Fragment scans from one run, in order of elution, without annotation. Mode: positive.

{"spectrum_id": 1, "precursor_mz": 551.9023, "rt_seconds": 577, "mz_values": [117.089, 133.104, 144.078, 226.951, 254.138, 276.147, 336.259, 341.338, 417.237, 417.746, 418.857, 419.218, 420.874, 439.754, 486.935, 503.331, 543.379, 543.548, 543.876, 544.378, 548.356, 551.895], "intensity_values": [25.9, 26.5, 32.9, 42.4, 62.4, 30.0, 28.2, 30.6, 46.5, 47.7, 27.1, 26.5, 27.6, 32.9, 32.3, 29.4, 74.7, 31.2, 98.8, 55.9, 27.6, 100.0]}

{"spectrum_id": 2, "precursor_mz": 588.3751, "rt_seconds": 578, "mz_values": [226.954, 256.272, 265.285, 402.156, 405.215, 441.375, 456.834, 519.314, 533.868, 554.314, 554.367, 554.874, 555.371, 555.467, 555.551, 555.874, 565.359, 571.471, 584.871, 585.362, 585.855, 586.373], "intensity_values": [8.6, 9.2, 10.4, 9.0, 9.8, 10.0, 8.8, 12.0, 8.3, 9.0, 100.0, 95.3, 42.6, 8.3, 12.0, 13.0, 10.8, 9.6, 21.8, 17.9, 10.4, 9.8]}

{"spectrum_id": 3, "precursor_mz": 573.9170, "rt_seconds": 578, "mz_values": [144.075, 166.090, 221.141, 233.200, 281.238, 371.154, 485.329, 503.322, 507.156, 528.803, 537.848, 539.852, 540.342, 541.361, 550.833, 565.387, 566.396, 570.367, 570.838, 571.345, 571.416, 572.346], "intensity_values": [65.4, 54.7, 78.7, 62.7, 82.7, 60.0, 52.0, 57.3, 76.0, 72.0, 56.0, 80.0, 70.7, 61.4, 65.4, 69.3, 65.4, 58.7, 64.0, 82.7, 100.0, 53.3]}

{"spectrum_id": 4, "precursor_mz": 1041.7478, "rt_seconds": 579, "mz_values": [226.950, 228.944, 245.038, 288.926, 294.939, 362.927, 363.934, 385.172, 430.914, 496.817, 539.095, 561.115, 659.198, 659.883, 661.106, 704.795, 770.844, 861.760, 906.822, 974.823, 1005.941, 1039.580], "intensity_values": [100.0, 18.4, 19.3, 19.3, 21.7, 19.3, 17.9, 18.4, 35.8, 20.8, 17.0, 18.9, 17.4, 21.2, 25.5, 17.4, 17.4, 19.8, 28.8, 18.4, 18.9, 18.4]}

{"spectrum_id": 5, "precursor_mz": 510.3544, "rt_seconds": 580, "mz_values": [146.120, 177.110, 194.945, 199.127, 226.955, 232.126, 243.150, 265.175, 306.897, 318.794, 333.187, 351.197, 362.163, 373.217, 404.919, 471.350, 499.355, 500.350, 507.298, 507.866, 508.286, 508.580], "intensity_values": [26.8, 18.0, 21.8, 23.1, 20.4, 19.9, 23.6, 30.6, 20.4, 18.0, 18.5, 26.4, 22.7, 20.8, 29.2, 20.8, 26.8, 33.3, 26.8, 20.8, 20.8, 100.0]}

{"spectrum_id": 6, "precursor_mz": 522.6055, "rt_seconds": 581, "mz_values": [184.887, 207.142, 210.122, 254.148, 270.873, 336.248, 336.759, 342.352, 351.201, 369.268, 377.211, 402.787, 447.227, 455.190, 499.157, 512.202, 518.843, 519.338, 519.873, 520.336, 520.422, 520.583], "intensity_values": [60.5, 60.5, 100.0, 59.1, 59.1, 84.5, 59.1, 57.7, 78.9, 63.4, 56.3, 53.5, 77.4, 62.0, 53.5, 54.9, 60.5, 64.8, 62.0, 57.7, 59.1, 80.2]}

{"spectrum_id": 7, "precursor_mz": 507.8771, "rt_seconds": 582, "mz_values": [133.083, 166.087, 177.120, 188.102, 210.114, 276.154, 329.250, 358.274, 373.211, 373.713, 374.217, 375.200, 385.269, 412.300, 421.242, 487.313, 499.356, 499.857, 500.360, 500.864, 505.329, 505.584], "intensity_values": [26.7, 22.5, 19.8, 21.8, 24.0, 32.4, 18.3, 17.9, 30.2, 32.1, 18.3, 20.6, 20.6, 24.4, 18.3, 18.3, 87.8, 100.0, 34.0, 18.3, 22.5, 18.7]}

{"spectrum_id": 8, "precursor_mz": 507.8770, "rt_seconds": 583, "mz_values": [166.087, 210.116, 213.092, 226.953, 232.128, 254.144, 276.157, 298.167, 314.245, 334.415, 349.089, 373.211, 373.720, 385.369, 421.242, 460.384, 493.836, 497.016, 499.352, 499.854, 500.358, 500.854], "intensity_values": [16.0, 32.4, 9.0, 10.3, 15.2, 14.4, 24.7, 14.1, 9.0, 9.4, 8.8, 26.5, 14.1, 12.9, 14.6, 10.8, 9.0, 9.7, 100.0, 51.1, 18.5, 17.2]}

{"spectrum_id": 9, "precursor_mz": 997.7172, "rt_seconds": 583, "mz_values": [44.997, 158.961, 177.110, 226.947, 341.211, 457.830, 494.526, 498.917, 528.858, 573.275, 659.382, 669.179, 735.731, 779.040, 857.908, 864.132, 925.532, 965.555, 971.042, 993.747, 994.729, 995.646], "intensity_values": [30.3, 54.6, 33.3, 100.0, 35.6, 28.0, 28.0, 40.2, 38.7, 27.3, 26.5, 22.7, 31.8, 36.4, 27.3, 30.3, 27.3, 27.3, 26.5, 22.0, 43.2, 24.2]}

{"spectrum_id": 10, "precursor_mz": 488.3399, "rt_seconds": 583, "mz_values": [133.083, 155.178, 220.177, 226.946, 233.133, 244.157, 254.141, 349.204, 352.802, 362.223, 397.159, 418.872, 429.214, 464.210, 477.341, 477.422, 477.832, 478.338, 478.854, 485.349, 486.263, 488.333], "intensity_values": [3.2, 3.1, 4.0, 4.4, 3.4, 3.8, 4.4, 3.6, 4.0, 4.3, 3.4, 3.5, 4.1, 3.1, 6.4, 3.1, 7.2, 6.3, 3.3, 4.3, 3.3, 100.0]}

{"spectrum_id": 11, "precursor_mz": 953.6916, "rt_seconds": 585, "mz_values": [158.961, 226.950, 228.950, 243.945, 290.066, 331.180, 346.873, 465.231, 566.887, 583.752, 601.199, 617.206, 645.890, 685.184, 710.357, 713.458, 758.927, 777.586, 854.874, 949.625, 949.732, 951.502], "intensity_values": [47.4, 100.0, 54.0, 55.3, 52.6, 51.3, 63.1, 47.4, 60.5, 48.7, 55.3, 47.4, 54.0, 48.7, 61.8, 67.1, 68.4, 48.7, 48.7, 60.5, 77.6, 56.6]}

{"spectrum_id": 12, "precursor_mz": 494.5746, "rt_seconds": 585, "mz_values": [226.951, 238.914, 243.280, 268.298, 270.317, 271.315, 288.920, 315.179, 357.155, 380.348, 438.903, 442.421, 467.022, 471.791, 479.141, 492.550], "intensity_values": [32.2, 41.1, 41.1, 41.1, 42.2, 46.7, 51.1, 44.4, 58.9, 45.5, 67.7, 40.0, 43.3, 51.1, 43.3, 100.0]}

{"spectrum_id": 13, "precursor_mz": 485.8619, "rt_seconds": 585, "mz_values": [133.086, 155.101, 166.092, 177.115, 178.115, 188.101, 210.125, 226.964, 254.144, 276.164, 298.167, 333.188, 336.251, 351.204, 351.708, 380.286, 406.181, 423.962, 477.348, 478.346, 481.255, 482.781], "intensity_values": [37.1, 38.6, 57.6, 43.2, 39.4, 37.1, 56.8, 35.6, 39.4, 59.9, 35.6, 40.2, 41.7, 100.0, 40.9, 40.9, 40.2, 36.4, 82.6, 56.8, 49.2, 36.4]}

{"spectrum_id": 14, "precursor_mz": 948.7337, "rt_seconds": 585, "mz_values": [133.087, 141.169, 177.107, 226.954, 268.015, 430.948, 446.902, 450.840, 454.838, 546.736, 608.879, 746.923, 797.444, 847.767, 853.286, 872.236, 932.593, 948.723], "intensity_values": [61.0, 22.9, 19.0, 22.9, 20.0, 20.0, 18.5, 17.1, 20.0, 20.5, 20.5, 15.1, 17.1, 20.0, 17.6, 20.0, 17.6, 100.0]}

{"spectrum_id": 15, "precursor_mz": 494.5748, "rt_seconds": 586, "mz_values": [158.963, 162.991, 167.007, 220.940, 226.946, 227.087, 228.087, 242.287, 242.852, 289.951, 292.924, 315.286, 326.870, 362.929, 387.275, 424.900, 444.407, 446.818, 453.794, 491.424, 492.263, 492.575], "intensity_values": [48.4, 37.9, 41.1, 52.7, 100.0, 39.0, 49.5, 48.4, 39.0, 47.4, 39.0, 37.9, 41.1, 90.5, 37.9, 47.4, 43.2, 39.0, 46.3, 43.2, 40.0, 73.7]}

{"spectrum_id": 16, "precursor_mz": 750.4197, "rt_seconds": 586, "mz_values": [333.068, 693.350, 709.380, 710.382, 711.383, 712.382, 747.856], "intensity_values": [4.6, 7.2, 100.0, 22.3, 30.7, 17.3, 5.9]}

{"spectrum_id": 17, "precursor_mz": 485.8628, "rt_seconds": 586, "mz_values": [166.093, 175.090, 177.123, 221.138, 232.142, 236.886, 254.138, 276.157, 323.798, 348.722, 351.206, 351.697, 380.285, 419.161, 477.338, 477.844, 477.879, 478.345, 478.871, 481.246, 483.809, 485.861], "intensity_values": [28.0, 27.4, 27.4, 29.0, 30.6, 24.2, 23.1, 24.2, 23.1, 27.4, 59.1, 51.6, 25.3, 29.6, 92.5, 100.0, 29.6, 28.0, 25.3, 29.6, 24.7, 32.3]}

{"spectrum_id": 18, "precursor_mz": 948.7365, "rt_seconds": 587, "mz_values": [131.066, 133.087, 158.966, 189.014, 226.950, 292.294, 311.924, 365.134, 371.819, 389.860, 414.861, 456.171, 491.142, 519.804, 540.875, 560.817, 660.798, 802.470, 814.766, 881.581, 914.896, 948.723], "intensity_values": [49.4, 56.3, 64.4, 50.6, 89.6, 42.5, 56.3, 54.0, 47.1, 46.0, 43.7, 50.6, 54.0, 52.9, 46.0, 54.0, 48.3, 48.3, 42.5, 54.0, 50.6, 100.0]}

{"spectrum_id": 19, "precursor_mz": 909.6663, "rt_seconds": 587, "mz_values": [133.985, 226.951, 262.924, 294.941, 362.921, 388.859, 430.893, 432.928, 465.209, 518.720, 556.860, 566.886, 634.872, 646.476, 702.855, 708.189, 729.611, 770.865, 838.835, 864.237, 882.095, 905.696], "intensity_values": [16.6, 100.0, 18.3, 17.6, 31.3, 14.8, 17.6, 16.6, 18.3, 15.8, 19.4, 24.7, 24.7, 18.3, 21.5, 21.8, 15.8, 19.4, 20.8, 15.8, 15.8, 17.3]}

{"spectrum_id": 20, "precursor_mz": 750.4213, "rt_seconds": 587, "mz_values": [226.952, 447.142, 456.843, 694.347, 695.374, 709.380, 710.381, 711.379, 712.384, 713.386, 747.544], "intensity_values": [6.6, 4.9, 4.0, 5.0, 4.6, 100.0, 49.8, 39.7, 15.7, 7.6, 5.6]}

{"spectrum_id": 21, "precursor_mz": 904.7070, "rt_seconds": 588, "mz_values": [113.063, 117.093, 125.130, 133.086, 158.967, 161.111, 226.949, 242.933, 244.922, 287.189, 330.236, 358.348, 430.904, 448.186, 558.594, 623.386, 634.866, 699.594, 729.047, 793.279, 853.890, 904.696], "intensity_values": [16.5, 21.5, 21.1, 21.9, 38.8, 19.0, 100.0, 19.4, 16.9, 21.5, 17.4, 17.4, 16.9, 16.5, 23.1, 17.4, 45.5, 16.9, 17.8, 16.5, 16.9, 81.8]}

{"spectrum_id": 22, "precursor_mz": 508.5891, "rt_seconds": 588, "mz_values": [188.102, 210.119, 226.953, 256.265, 256.290, 257.142, 276.152, 282.318, 303.164, 306.239, 333.195, 348.817, 358.269, 373.208, 390.277, 438.253, 460.171, 467.813, 499.348, 499.868, 505.315, 505.346], "intensity_values": [63.8, 47.0, 91.5, 45.8, 59.0, 48.2, 80.7, 74.7, 67.4, 45.8, 56.6, 63.8, 75.9, 100.0, 47.0, 47.0, 47.0, 51.8, 83.1, 59.0, 55.4, 92.8]}

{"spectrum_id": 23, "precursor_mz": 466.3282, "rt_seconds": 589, "mz_values": [177.113, 210.114, 242.285, 254.135, 258.205, 329.185, 330.905, 358.777, 455.322, 455.825, 456.341, 463.282, 464.310], "intensity_values": [41.7, 43.9, 100.0, 39.6, 47.5, 74.8, 38.9, 41.0, 51.8, 45.3, 57.6, 61.2, 41.7]}

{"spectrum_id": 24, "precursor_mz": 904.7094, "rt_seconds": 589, "mz_values": [117.085, 133.079, 141.161, 155.180, 174.934, 177.115, 226.950, 281.929, 293.203, 362.926, 378.831, 447.937, 591.499, 622.814, 632.051, 634.882, 667.053, 702.862, 765.537, 809.723, 847.476, 856.992], "intensity_values": [14.1, 13.4, 13.4, 13.4, 14.1, 13.4, 100.0, 15.4, 15.1, 29.5, 13.4, 18.5, 14.4, 13.8, 13.8, 19.1, 14.8, 15.1, 26.2, 17.1, 14.1, 15.8]}

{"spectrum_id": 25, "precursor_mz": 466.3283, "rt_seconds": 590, "mz_values": [133.085, 144.074, 210.116, 226.952, 232.124, 254.141, 307.249, 329.187, 330.137, 341.184, 375.198, 377.225, 386.049, 418.781, 419.103, 437.229, 442.239, 455.333, 455.821, 456.897, 462.850, 463.827], "intensity_values": [52.1, 46.9, 45.9, 57.1, 57.1, 49.0, 59.2, 100.0, 45.9, 50.0, 44.9, 48.0, 49.0, 59.2, 51.0, 48.0, 48.0, 100.0, 52.1, 53.1, 58.2, 54.1]}

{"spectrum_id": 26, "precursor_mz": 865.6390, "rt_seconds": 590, "mz_values": [158.963, 165.011, 191.066, 226.950, 227.957, 252.877, 282.972, 321.864, 336.930, 380.828, 384.834, 476.903, 568.025, 599.408, 608.210, 619.396, 739.750, 798.639, 858.074, 860.769, 861.586, 863.905], "intensity_values": [68.8, 59.4, 70.3, 100.0, 86.0, 73.4, 62.5, 96.9, 59.4, 75.1, 79.7, 64.1, 60.9, 67.2, 65.6, 60.9, 78.1, 71.9, 70.3, 65.6, 64.1, 60.9]}

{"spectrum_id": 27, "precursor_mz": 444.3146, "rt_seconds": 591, "mz_values": [135.049, 174.937, 181.174, 184.889, 226.942, 274.164, 287.755, 306.893, 307.182, 308.894, 318.189, 321.121, 400.735, 403.277, 404.301, 433.802, 441.317, 442.177, 442.290, 442.348], "intensity_values": [59.3, 67.8, 67.8, 72.9, 72.9, 67.8, 66.1, 76.3, 69.5, 71.2, 100.0, 64.4, 67.8, 77.9, 66.1, 59.3, 59.3, 59.3, 64.4, 66.1]}

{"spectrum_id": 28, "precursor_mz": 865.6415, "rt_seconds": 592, "mz_values": [177.112, 226.950, 320.863, 797.284, 861.676, 862.314, 862.675, 863.665], "intensity_values": [31.6, 100.0, 31.6, 48.6, 52.7, 31.0, 42.7, 35.1]}

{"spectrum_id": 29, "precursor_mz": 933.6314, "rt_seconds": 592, "mz_values": [158.965, 226.955, 262.891, 320.861, 320.885, 352.902, 370.990, 388.850, 445.867, 451.892, 628.887, 728.761, 766.553, 828.265, 855.954, 861.710, 865.620, 866.624, 867.615, 868.636, 885.371, 932.037], "intensity_values": [8.3, 6.5, 6.2, 10.2, 6.2, 7.3, 7.8, 7.5, 7.3, 6.6, 7.0, 7.6, 6.8, 6.5, 6.3, 7.1, 100.0, 24.1, 27.9, 10.2, 7.0, 7.1]}

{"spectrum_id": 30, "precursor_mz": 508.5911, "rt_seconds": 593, "mz_values": [117.074, 155.103, 158.966, 174.952, 188.096, 226.950, 252.878, 254.141, 270.316, 288.921, 295.185, 306.900, 356.943, 363.147, 371.164, 397.218, 444.299, 467.511, 468.355, 471.789, 505.331, 506.348], "intensity_values": [51.2, 75.0, 56.3, 50.0, 72.5, 51.2, 57.5, 61.2, 66.3, 55.0, 51.2, 90.1, 55.0, 51.2, 61.2, 48.8, 100.0, 67.5, 48.8, 51.2, 50.0, 52.5]}

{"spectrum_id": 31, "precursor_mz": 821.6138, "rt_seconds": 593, "mz_values": [158.974, 226.951, 350.894, 353.878, 373.262, 411.144, 415.781, 492.729, 492.840, 547.172, 566.897, 601.193, 620.813, 621.419, 687.732, 733.048, 751.509, 768.742, 787.219, 804.464, 817.658, 817.937], "intensity_values": [92.2, 88.2, 86.3, 70.6, 72.5, 76.5, 72.5, 70.6, 88.2, 76.5, 76.5, 82.3, 70.6, 74.5, 74.5, 70.6, 96.0, 76.5, 74.5, 82.3, 84.3, 100.0]}

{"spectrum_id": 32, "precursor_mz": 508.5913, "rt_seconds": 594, "mz_values": [102.092, 167.004, 184.889, 188.104, 226.950, 241.270, 254.140, 254.281, 306.893, 369.083, 397.678, 436.255, 437.240, 441.344, 444.294, 444.884, 466.183, 492.542, 496.886, 505.386, 506.319, 506.549], "intensity_values": [81.0, 66.6, 57.1, 95.2, 50.8, 60.3, 66.6, 74.6, 52.4, 63.5, 57.1, 77.7, 55.5, 63.5, 63.5, 71.4, 77.7, 100.0, 71.4, 79.4, 44.5, 57.1]}

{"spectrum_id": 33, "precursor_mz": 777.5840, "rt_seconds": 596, "mz_values": [109.097, 158.967, 200.958, 213.083, 226.948, 288.932, 311.252, 315.189, 362.924, 374.824, 390.303, 397.158, 430.919, 514.868, 526.484, 566.953, 578.852, 644.805, 701.799, 706.816, 740.128, 775.480], "intensity_values": [58.6, 52.9, 55.2, 50.6, 66.6, 47.1, 52.9, 46.0, 50.6, 62.0, 57.5, 50.6, 52.9, 51.7, 55.2, 57.5, 50.6, 56.3, 57.5, 47.1, 48.3, 100.0]}

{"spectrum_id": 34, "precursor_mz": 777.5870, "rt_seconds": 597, "mz_values": [288.921, 362.935, 768.059, 774.625, 775.229], "intensity_values": [47.0, 56.5, 52.2, 100.0, 47.0]}

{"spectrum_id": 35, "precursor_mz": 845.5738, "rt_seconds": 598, "mz_values": [158.963, 226.952, 288.918, 430.919, 478.147, 514.887, 569.231, 587.261, 605.303, 636.631, 639.838, 702.881, 704.301, 776.230, 776.674, 777.422, 777.568, 778.576, 778.703, 779.486, 779.570, 843.690], "intensity_values": [8.2, 11.4, 7.5, 6.7, 9.0, 7.5, 7.0, 7.5, 7.2, 6.8, 7.0, 7.2, 7.0, 6.7, 7.0, 7.2, 100.0, 57.7, 8.9, 8.5, 18.1, 7.2]}

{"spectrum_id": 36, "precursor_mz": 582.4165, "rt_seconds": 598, "mz_values": [158.964, 226.945, 242.932, 272.700, 311.263, 314.275, 317.001, 325.281, 379.918, 430.905, 446.880, 450.830, 469.506, 473.728, 510.863, 540.156, 551.818, 553.422, 571.897, 575.935, 579.336, 580.337], "intensity_values": [64.7, 60.3, 100.0, 73.5, 76.5, 57.4, 58.8, 69.1, 58.8, 55.9, 57.4, 58.8, 61.8, 66.2, 64.7, 58.8, 55.9, 58.8, 75.0, 63.3, 55.9, 58.8]}

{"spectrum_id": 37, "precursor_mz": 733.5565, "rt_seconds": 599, "mz_values": [158.965, 226.950, 262.227, 263.126, 362.916, 367.178, 393.296, 394.298, 406.846, 413.275, 430.918, 459.218, 498.911, 532.846, 554.908, 599.788, 621.397, 629.871, 675.523, 693.013, 701.890, 711.465], "intensity_values": [76.2, 100.0, 56.8, 88.7, 61.4, 62.5, 69.3, 76.2, 55.7, 55.7, 53.4, 46.6, 61.4, 46.6, 46.6, 47.8, 48.9, 46.6, 46.6, 58.0, 50.0, 48.9]}

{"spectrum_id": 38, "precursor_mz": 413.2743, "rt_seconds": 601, "mz_values": [109.103, 158.963, 180.994, 207.107, 267.268, 288.918, 301.142, 338.352, 361.151, 371.001, 371.166, 371.220, 372.171, 372.240, 374.062, 379.268, 383.321, 410.228, 410.477, 411.309, 411.430, 411.477], "intensity_values": [55.1, 46.2, 73.1, 59.0, 53.8, 53.8, 100.0, 47.4, 47.4, 48.7, 65.4, 50.0, 94.9, 48.7, 59.0, 62.8, 47.4, 53.8, 84.6, 52.6, 62.8, 94.9]}

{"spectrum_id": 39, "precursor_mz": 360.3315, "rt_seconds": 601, "mz_values": [158.967, 205.061, 226.953, 239.921, 321.274, 342.851, 358.313], "intensity_values": [100.0, 21.8, 57.5, 27.5, 38.3, 22.3, 18.1]}

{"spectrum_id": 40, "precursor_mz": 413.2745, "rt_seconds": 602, "mz_values": [102.090, 109.101, 127.116, 149.123, 190.014, 219.003, 301.139, 302.146, 302.233, 328.769, 344.139, 347.877, 371.164, 371.749, 372.169, 378.270, 389.428, 396.996, 408.490, 410.470, 411.221, 411.471], "intensity_values": [23.9, 100.0, 25.2, 23.9, 29.5, 24.5, 63.8, 23.9, 36.2, 28.8, 28.8, 24.5, 77.3, 37.4, 32.5, 25.2, 33.8, 24.5, 28.2, 65.6, 24.5, 55.2]}

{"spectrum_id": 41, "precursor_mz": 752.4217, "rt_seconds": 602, "mz_values": [362.920, 413.263, 414.266, 415.276, 431.302, 505.206, 594.833, 693.347, 694.358, 695.344, 709.377, 709.504, 710.383, 711.380, 712.379, 713.385, 748.962, 749.514, 750.521], "intensity_values": [4.3, 27.0, 10.3, 7.2, 4.4, 4.6, 4.2, 9.0, 5.7, 9.3, 100.0, 4.4, 60.7, 84.8, 22.4, 21.7, 4.9, 21.4, 8.0]}

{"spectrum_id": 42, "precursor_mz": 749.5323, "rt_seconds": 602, "mz_values": [107.963, 226.949, 342.874, 387.322, 413.266, 414.265, 454.863, 478.209, 653.318, 655.312, 656.318, 693.353, 695.343, 696.345, 709.380, 710.384, 711.381, 712.394, 726.893, 731.411, 746.854, 747.841], "intensity_values": [4.5, 4.9, 4.4, 4.5, 31.8, 10.7, 5.2, 5.0, 5.7, 5.6, 5.5, 7.7, 5.2, 4.6, 100.0, 80.4, 57.7, 21.6, 4.6, 4.4, 10.6, 6.6]}

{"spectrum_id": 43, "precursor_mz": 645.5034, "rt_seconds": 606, "mz_values": [158.967, 216.918, 226.944, 233.927, 238.804, 353.049, 408.917, 427.218, 428.481, 442.862, 524.830, 576.391, 591.161, 595.757, 599.717, 602.108, 625.500, 627.757, 641.105, 641.815, 643.404, 643.899], "intensity_values": [77.8, 70.4, 68.5, 79.6, 90.8, 77.8, 70.4, 68.5, 96.3, 75.9, 70.4, 68.5, 74.1, 85.2, 90.8, 75.9, 81.5, 75.9, 75.9, 100.0, 74.1, 88.9]}

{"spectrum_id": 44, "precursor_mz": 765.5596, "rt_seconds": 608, "mz_values": [158.987, 174.942, 226.952, 288.908, 335.274, 385.175, 388.847, 483.100, 488.363, 498.903, 542.491, 568.544, 587.523, 627.796, 628.529, 634.892, 640.978, 643.843, 660.732, 763.531, 763.596, 763.826], "intensity_values": [30.1, 27.8, 100.0, 32.3, 33.8, 28.6, 27.8, 33.1, 36.9, 62.4, 30.8, 32.3, 27.8, 35.3, 41.4, 27.8, 29.3, 43.6, 28.6, 36.1, 33.8, 38.3]}

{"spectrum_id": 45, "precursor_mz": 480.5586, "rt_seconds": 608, "mz_values": [159.967, 185.074, 254.243, 256.265, 270.317, 280.898, 343.129, 413.264, 426.843, 465.381], "intensity_values": [81.8, 100.0, 67.2, 81.8, 80.0, 85.4, 58.2, 61.8, 70.9, 72.7]}

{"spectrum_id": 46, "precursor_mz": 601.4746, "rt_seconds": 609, "mz_values": [94.874, 150.001, 158.963, 226.949, 235.131, 236.139, 263.124, 294.940, 342.200, 358.216, 397.127, 430.911, 448.768, 498.890, 539.062, 556.034, 565.317, 584.444, 587.942, 598.389, 598.892, 599.353], "intensity_values": [42.3, 50.0, 78.9, 90.4, 42.3, 42.3, 100.0, 57.7, 56.7, 43.3, 42.3, 75.0, 52.9, 51.0, 42.3, 43.3, 46.2, 45.2, 47.1, 89.4, 50.0, 52.0]}

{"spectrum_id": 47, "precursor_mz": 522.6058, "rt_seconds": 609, "mz_values": [184.868, 184.890, 252.878, 254.281, 282.307, 298.345, 302.067, 320.865, 320.929, 321.853, 452.138, 452.388, 456.180, 460.380, 482.281, 485.796, 488.323, 489.296, 507.393, 519.338, 519.542, 520.576], "intensity_values": [61.7, 71.7, 47.5, 35.4, 38.4, 40.4, 52.5, 34.4, 47.5, 42.4, 42.4, 46.5, 41.4, 35.4, 45.5, 47.5, 49.5, 49.5, 42.4, 41.4, 41.4, 100.0]}

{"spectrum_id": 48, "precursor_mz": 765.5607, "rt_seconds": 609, "mz_values": [158.963, 226.950, 265.246, 265.956, 292.951, 311.811, 362.932, 379.126, 381.167, 422.889, 430.912, 437.146, 495.292, 498.912, 506.300, 560.853, 586.544, 590.856, 685.408, 689.567, 733.357, 763.610], "intensity_values": [100.0, 65.6, 65.6, 64.1, 71.9, 64.1, 64.1, 79.7, 64.1, 71.9, 73.4, 71.9, 64.1, 65.6, 67.2, 64.1, 65.6, 65.6, 73.4, 68.7, 65.6, 81.3]}

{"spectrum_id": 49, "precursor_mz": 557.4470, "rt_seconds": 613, "mz_values": [135.054, 158.970, 200.959, 226.952, 230.930, 284.894, 299.145, 299.772, 352.896, 353.932, 420.903, 424.282, 424.911, 446.722, 465.437, 503.077, 515.015, 527.313, 553.883, 554.390, 554.869, 555.370], "intensity_values": [33.6, 76.3, 35.1, 67.9, 35.9, 37.4, 38.2, 35.1, 42.0, 39.7, 33.6, 35.1, 36.6, 33.6, 39.7, 37.4, 51.1, 38.9, 52.6, 100.0, 87.8, 63.3]}

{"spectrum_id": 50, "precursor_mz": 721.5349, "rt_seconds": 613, "mz_values": [174.940, 205.116, 226.951, 242.918, 243.949, 302.182, 331.021, 378.898, 385.191, 387.334, 391.292, 413.278, 430.903, 436.223, 447.910, 472.820, 515.765, 543.846, 582.397, 718.821, 719.477, 719.835], "intensity_values": [57.8, 54.2, 94.0, 85.5, 73.5, 56.6, 57.8, 100.0, 51.8, 49.4, 66.3, 55.4, 57.8, 54.2, 56.6, 54.2, 53.0, 49.4, 54.2, 62.6, 69.9, 54.2]}

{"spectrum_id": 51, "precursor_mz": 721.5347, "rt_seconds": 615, "mz_values": [158.965, 184.120, 185.136, 214.119, 226.951, 243.939, 246.101, 362.932, 371.175, 378.904, 405.227, 430.917, 494.575, 584.751, 653.153, 660.814, 686.979, 718.805, 719.477, 719.515, 719.820, 721.524], "intensity_values": [4.0, 3.8, 4.8, 3.3, 9.0, 5.6, 4.4, 6.0, 3.3, 4.2, 3.8, 7.6, 3.4, 3.4, 3.9, 3.8, 3.5, 6.9, 5.1, 9.5, 5.1, 100.0]}

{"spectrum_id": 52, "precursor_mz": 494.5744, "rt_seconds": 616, "mz_values": [158.961, 226.952, 236.938, 239.142, 267.849, 271.319, 292.917, 294.938, 344.993, 362.927, 395.389, 429.256, 430.770, 433.733, 460.311, 460.799, 463.263, 465.394, 471.130, 489.516, 491.401, 492.542], "intensity_values": [27.4, 100.0, 15.9, 17.3, 13.2, 14.4, 15.9, 12.9, 14.4, 59.4, 12.4, 14.7, 13.5, 17.6, 14.7, 13.2, 12.4, 12.1, 12.9, 16.5, 21.5, 49.4]}

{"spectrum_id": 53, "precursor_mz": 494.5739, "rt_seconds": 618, "mz_values": [172.864, 211.941, 215.096, 218.918, 226.952, 242.282, 288.919, 294.949, 307.323, 357.159, 362.922, 403.067, 423.708, 425.125, 447.728, 462.283, 465.798, 470.107, 474.115, 480.829, 492.552, 494.567], "intensity_values": [2.4, 2.5, 2.4, 3.5, 12.8, 2.4, 3.4, 6.3, 2.4, 2.6, 4.7, 2.4, 3.3, 2.4, 2.5, 2.4, 2.4, 2.6, 2.5, 2.4, 4.3, 100.0]}

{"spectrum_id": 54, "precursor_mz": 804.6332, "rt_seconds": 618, "mz_values": [133.088, 201.956, 226.951, 359.268, 362.930, 379.890, 400.243, 430.921, 461.406, 498.899, 522.612, 526.304, 550.740, 566.869, 621.803, 665.020, 665.462, 702.870, 725.554, 733.541, 801.587, 802.607], "intensity_values": [54.5, 54.5, 98.7, 66.2, 70.1, 54.5, 59.7, 81.8, 74.0, 57.1, 57.1, 70.1, 61.0, 57.1, 58.4, 66.2, 54.5, 79.2, 61.0, 85.7, 83.1, 100.0]}

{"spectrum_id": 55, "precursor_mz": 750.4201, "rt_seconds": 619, "mz_values": [226.953, 693.347, 695.354, 709.380, 710.381, 711.379, 712.380, 746.846, 747.845], "intensity_values": [7.0, 5.9, 4.3, 100.0, 56.0, 59.3, 16.7, 6.3, 5.0]}

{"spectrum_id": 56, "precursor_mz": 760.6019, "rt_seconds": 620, "mz_values": [121.065, 158.967, 165.089, 200.952, 206.063, 216.919, 226.953, 288.926, 294.940, 306.158, 311.299, 320.855, 392.139, 419.231, 431.299, 507.219, 556.763, 660.385, 693.566, 744.719, 758.555, 760.604], "intensity_values": [41.3, 42.2, 41.3, 41.3, 44.9, 38.5, 100.0, 99.1, 40.4, 40.4, 38.5, 55.0, 38.5, 38.5, 49.5, 43.1, 44.0, 38.5, 53.2, 39.5, 46.8, 92.7]}

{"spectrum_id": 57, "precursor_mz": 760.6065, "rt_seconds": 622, "mz_values": [158.964, 226.957, 230.117, 257.065, 270.857, 271.076, 275.197, 284.806, 314.290, 336.935, 369.264, 388.840, 511.319, 556.873, 617.419, 621.410, 692.481, 712.900, 718.160, 755.225, 756.538, 760.596], "intensity_values": [34.2, 76.5, 26.9, 28.2, 30.2, 30.2, 28.9, 30.2, 30.2, 26.9, 39.6, 30.9, 34.2, 27.5, 28.2, 29.5, 28.9, 28.2, 28.9, 30.9, 41.6, 100.0]}

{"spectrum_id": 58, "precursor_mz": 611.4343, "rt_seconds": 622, "mz_values": [144.936, 163.108, 173.151, 200.952, 214.160, 226.951, 242.924, 243.172, 306.323, 309.227, 336.814, 336.928, 371.294, 430.923, 472.900, 482.921, 576.890, 578.878, 591.616, 596.218, 608.947, 609.442], "intensity_values": [33.1, 36.6, 35.9, 41.4, 38.6, 100.0, 55.2, 31.7, 33.1, 34.5, 33.8, 34.5, 33.8, 37.2, 35.2, 33.1, 37.2, 32.4, 33.1, 41.4, 52.4, 81.4]}

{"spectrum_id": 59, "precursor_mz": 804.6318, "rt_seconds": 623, "mz_values": [142.145, 158.964, 175.148, 226.952, 228.156, 231.938, 264.942, 275.181, 283.080, 294.935, 301.214, 355.908, 412.154, 430.911, 581.476, 628.884, 634.867, 733.513, 735.310, 737.541, 739.558, 740.689], "intensity_values": [50.5, 95.9, 56.7, 100.0, 56.7, 48.5, 58.7, 46.4, 58.7, 43.3, 54.6, 44.3, 42.3, 67.0, 44.3, 44.3, 64.9, 44.3, 41.2, 46.4, 52.6, 52.6]}

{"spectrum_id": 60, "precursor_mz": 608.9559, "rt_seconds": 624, "mz_values": [60.972, 122.099, 200.954, 214.151, 226.954, 243.178, 272.205, 276.715, 283.261, 330.229, 336.161, 359.261, 362.917, 473.925, 527.958, 556.237, 565.554, 574.305, 576.888, 577.285, 588.542, 606.466], "intensity_values": [68.6, 55.7, 67.1, 75.7, 60.0, 75.7, 77.1, 57.1, 62.8, 68.6, 67.1, 64.3, 62.8, 61.4, 67.1, 100.0, 70.0, 65.7, 61.4, 60.0, 62.8, 57.1]}

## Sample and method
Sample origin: Cyanobacteria
Mass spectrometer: maXis
Preparation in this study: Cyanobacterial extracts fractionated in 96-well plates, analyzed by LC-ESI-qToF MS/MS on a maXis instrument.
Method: LC-ESI-qToF MS/MS, maXis
Project: Cyanobacteria
